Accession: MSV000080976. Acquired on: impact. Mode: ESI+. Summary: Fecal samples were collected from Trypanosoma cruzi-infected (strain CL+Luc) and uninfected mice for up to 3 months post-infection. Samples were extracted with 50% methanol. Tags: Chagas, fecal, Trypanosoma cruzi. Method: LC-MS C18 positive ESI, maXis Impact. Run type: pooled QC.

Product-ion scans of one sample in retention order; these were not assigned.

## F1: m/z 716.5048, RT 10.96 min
m/z, I
117.0964, 23
395.2593, 21
419.2649, 17
511.3370, 18
667.4557, 60
667.7943, 100
668.1237, 58
668.4530, 22
679.4628, 17
696.8052, 51
697.1483, 29
697.4731, 32
713.4960, 17
713.9839, 50
714.2350, 52
714.4875, 60
714.7365, 44
714.9809, 28

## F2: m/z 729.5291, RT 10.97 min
m/z, I
389.2579, 48
438.2917, 47
446.2875, 60
446.7882, 40
447.2908, 53
475.3105, 40
504.3324, 53
505.3291, 39
533.3481, 58
562.3707, 42
679.4584, 46
682.1310, 46
682.4653, 50
725.8193, 52
726.1484, 100
726.2375, 53
726.4860, 99
726.8350, 52

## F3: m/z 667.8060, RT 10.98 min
m/z, I
117.0957, 52
380.2491, 57
389.2523, 85
409.2697, 86
438.2905, 94
447.2955, 100
467.3123, 76
496.3318, 78
505.3369, 74
525.3530, 50
563.3781, 75
621.4205, 70

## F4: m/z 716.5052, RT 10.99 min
m/z, I
424.2750, 26
453.2887, 25
467.3132, 24
482.3152, 21
496.3316, 26
621.4099, 22
651.4250, 22
667.4543, 44
667.7936, 82
668.1272, 29
696.8082, 46
699.2249, 23
709.4749, 29
713.9886, 70
714.2375, 55
714.4839, 100
714.7341, 39
714.9788, 40

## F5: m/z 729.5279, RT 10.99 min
m/z, I
117.0952, 57
389.2546, 71
417.2633, 49
438.2905, 47
446.2885, 55
446.7924, 40
447.2927, 68
467.8157, 39
475.3101, 100
496.3294, 45
505.3378, 42
667.4625, 47
682.1299, 50
682.4634, 40
725.8212, 88
726.1641, 96
726.4907, 94
726.8294, 53

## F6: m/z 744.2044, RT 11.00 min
m/z, I
117.0965, 43
410.2667, 35
439.2787, 37
468.3056, 55
526.3420, 43
563.3774, 50
667.4636, 58
667.7913, 100
668.1222, 42
716.1498, 57
716.4887, 48
737.5037, 41
740.4944, 60
740.8348, 81
740.9933, 43
741.1693, 36
741.2518, 39
741.4962, 69

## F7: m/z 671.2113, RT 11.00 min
m/z, I
667.4582, 21
667.7919, 100
668.1266, 90
668.4608, 37
668.7935, 15
669.1282, 5

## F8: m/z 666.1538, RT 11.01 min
m/z, I
117.0950, 38
175.1367, 35
186.1284, 35
380.2507, 47
389.2545, 71
409.2692, 86
409.7714, 38
438.2910, 68
447.2944, 100
467.3120, 68
467.8154, 41
496.3314, 61
496.8342, 40
505.3347, 66
525.3540, 48
563.3775, 59
621.4172, 73
662.7005, 36

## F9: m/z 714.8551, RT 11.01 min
m/z, I
117.0956, 38
175.1356, 43
366.2329, 43
395.2530, 39
409.2712, 50
438.2907, 40
447.2934, 49
453.2967, 68
482.3092, 39
505.3387, 43
667.4580, 100
667.7883, 85
668.1227, 64
668.4648, 65
709.4741, 46
711.4830, 54
711.8179, 96
712.1515, 48

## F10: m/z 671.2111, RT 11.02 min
m/z, I
667.4572, 20
667.7917, 100
668.1261, 89
668.4608, 39
668.7949, 15
669.1289, 5

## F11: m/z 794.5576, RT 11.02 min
m/z, I
117.0941, 41
570.3607, 41
667.4573, 50
667.7886, 70
668.1313, 57
716.1611, 62
716.4863, 89
716.8239, 43
730.8458, 65
731.1740, 57
731.8438, 57
745.8408, 100
746.1688, 61
780.1919, 39

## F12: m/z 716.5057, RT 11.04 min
m/z, I
424.2747, 37
438.2892, 44
447.2959, 43
453.2990, 39
467.3087, 44
482.3177, 56
511.3393, 41
540.3577, 46
563.3763, 36
667.4575, 79
667.7907, 85
668.1265, 56
679.4647, 43
713.9845, 55
714.2296, 100
714.4869, 76
714.7392, 64
714.9739, 43
